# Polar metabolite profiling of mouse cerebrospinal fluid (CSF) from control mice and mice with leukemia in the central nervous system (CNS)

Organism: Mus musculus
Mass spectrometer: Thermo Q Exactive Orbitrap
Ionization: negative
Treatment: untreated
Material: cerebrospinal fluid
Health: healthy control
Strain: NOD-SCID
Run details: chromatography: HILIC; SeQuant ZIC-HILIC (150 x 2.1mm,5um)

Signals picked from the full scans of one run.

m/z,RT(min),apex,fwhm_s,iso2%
378.049,10.87,6.0e5,8,-
319.031,10.87,5.3e5,16,-
169.014,10.87,5.2e5,24,-
156.030,10.87,4.3e5,18,-
359.063,10.87,4.2e5,22,-
482.060,10.87,4.1e5,6,-
461.058,10.87,3.8e5,8,-
236.041,10.90,4.7e6,10,-
88.988,10.90,3.9e6,10,-
421.043,10.90,2.6e6,9,-
321.047,10.90,2.0e6,13,-
233.030,10.90,8.2e5,21,-
356.020,10.90,8.2e5,16,-
215.033,10.90,6.5e5,16,-
454.066,10.90,6.0e5,5,-
329.052,10.90,4.3e5,11,-
433.044,10.90,4.0e5,20,-
392.028,10.92,2.1e6,7,-
391.033,10.92,8.4e5,8,-
134.046,10.93,3.3e6,13,-
452.050,10.93,2.7e6,11,-
161.046,10.93,1.5e6,21,-
453.033,10.93,1.4e6,15,-
74.025,10.93,6.6e5,30,-
408.060,10.93,6.4e5,6,-
243.015,10.93,6.4e5,4,-
144.997,10.93,5.1e5,30,-
219.015,10.93,4.3e5,8,-
403.033,10.93,4.0e5,6,-
145.062,10.93,3.9e5,18,-
313.020,10.93,3.8e5,10,-
393.068,10.94,1.7e6,13,-
206.031,10.95,2.0e6,11,-
198.004,10.95,1.1e6,14,-
146.010,10.95,1.0e6,10,-
277.037,10.95,1.0e6,11,-
337.049,10.95,7.2e5,4,-
108.992,10.95,6.4e5,19,-
125.007,10.95,6.1e5,14,-
335.007,10.95,5.3e5,5,-
